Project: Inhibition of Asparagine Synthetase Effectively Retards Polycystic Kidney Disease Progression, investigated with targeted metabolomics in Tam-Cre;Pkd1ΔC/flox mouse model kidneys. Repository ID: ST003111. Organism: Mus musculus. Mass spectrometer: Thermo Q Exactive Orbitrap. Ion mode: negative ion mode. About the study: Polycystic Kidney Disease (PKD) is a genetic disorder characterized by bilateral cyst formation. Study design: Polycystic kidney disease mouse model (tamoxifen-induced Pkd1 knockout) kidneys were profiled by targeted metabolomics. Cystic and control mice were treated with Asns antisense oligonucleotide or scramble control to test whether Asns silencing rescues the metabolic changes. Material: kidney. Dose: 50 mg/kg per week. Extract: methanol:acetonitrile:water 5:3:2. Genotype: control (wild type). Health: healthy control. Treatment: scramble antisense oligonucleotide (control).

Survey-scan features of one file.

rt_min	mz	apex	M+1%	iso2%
2.02	367.231	8.1e4	-	-
2.02	75.009	6.1e4	-	-
2.02	527.323	7.0e5	31	-
2.02	571.349	4.4e5	33	-
2.02	615.375	3.3e5	35	-
2.02	403.140	2.3e5	-	-
2.02	659.401	1.9e5	-	-
2.02	753.383	1.8e5	27	-
2.02	486.257	1.1e5	-	-
2.02	762.585	8.4e4	-	-
2.02	832.513	7.1e4	-	-
2.02	435.252	6.8e4	-	-
2.02	828.576	5.9e5	-	-
2.02	417.211	5.6e5	22	-
2.02	854.592	2.7e5	-	-
2.02	446.170	2.3e5	-	-
2.02	808.513	2.3e5	49	-
2.02	152.035	1.4e5	-	-
2.02	109.041	1.3e5	-	-
2.02	474.257	6.7e4	-	-
2.02	134.047	6.3e4	-	-
2.02	893.610	5.8e4	-	-
2.02	463.161	5.7e4	-	-
2.03	257.176	3.8e5	13	-
2.03	462.257	2.4e5	60	-
2.03	784.514	1.6e5	-	-
2.03	285.171	1.3e5	-	-
2.03	321.220	1.1e5	-	-
2.03	820.598	9.0e4	-	-
2.03	305.082	8.6e4	-	-
2.03	406.263	7.1e4	-	-
2.03	89.285	6.9e4	-	-
2.03	431.177	6.7e4	-	-
2.03	688.420	6.7e4	-	-
2.03	402.232	6.1e5	28	-
2.03	270.207	6.0e5	15	-
2.03	425.258	5.9e5	23	-
2.03	321.211	5.3e5	17	-
2.03	475.265	1.5e5	-	-
2.03	232.098	1.1e5	-	-
2.03	90.731	1.1e5	-	-
2.03	749.936	8.8e4	-	-
2.03	697.357	8.5e4	-	-
2.04	842.592	4.7e5	-	-
2.04	390.268	2.0e5	-	-
2.04	855.595	1.6e5	79	-
2.04	782.498	1.4e5	-	-
2.04	482.756	1.4e5	-	-
2.04	846.614	1.3e5	-	-
2.04	356.226	1.1e5	-	-
2.04	269.176	8.1e4	-	-
2.04	824.544	7.7e4	-	-
2.04	391.213	5.9e5	23	-
2.04	850.560	4.6e5	48	-
2.04	469.284	4.5e5	19	-
2.04	747.518	3.0e5	-	-
2.04	432.279	2.7e5	-	-
2.04	513.310	2.1e5	-	-
2.04	89.174	1.6e5	-	-
2.04	557.336	1.3e5	-	-
2.04	622.336	1.2e5	-	-
2.04	511.304	1.1e5	-	-
2.04	375.308	9.9e4	-	-
2.04	389.325	7.7e4	-	-
2.04	431.228	7.0e4	-	-
2.04	758.498	7.0e4	-	-
2.04	812.536	6.2e4	-	-
2.05	840.576	7.5e5	-	-
2.05	309.171	5.4e5	19	-
2.05	405.228	3.8e5	29	-
2.05	489.278	2.6e5	32	-
2.05	197.061	1.9e5	-	-
2.05	291.160	1.4e5	-	-
2.05	371.226	8.9e4	-	-
2.05	714.508	7.3e4	-	-
2.05	764.523	5.8e4	-	-
2.05	845.611	4.2e5	-	-
2.05	461.249	4.1e5	45	-
2.05	155.108	2.0e5	-	-
2.05	389.236	1.1e5	-	-
2.05	776.544	1.0e5	54	-
2.05	297.047	9.5e4	-	-
2.05	463.264	6.6e4	-	-
2.05	271.228	5.8e4	-	-
2.06	566.346	7.6e5	31	-
2.06	401.302	5.9e5	24	-
2.06	387.286	5.7e5	20	-
2.06	333.247	2.6e5	-	-
2.06	482.254	2.4e5	-	-
2.06	438.299	1.5e5	-	-
2.06	571.312	1.0e5	-	-
2.06	358.122	6.5e4	-	-
2.06	580.362	7.2e5	36	-
2.06	406.242	5.2e5	25	-
2.06	215.051	2.5e5	-	-
2.06	255.079	1.6e5	-	-
2.06	878.592	1.2e5	-	-
2.06	379.234	1.0e5	-	-
2.06	382.242	3.4e5	25	-
2.06	277.145	1.3e5	-	-
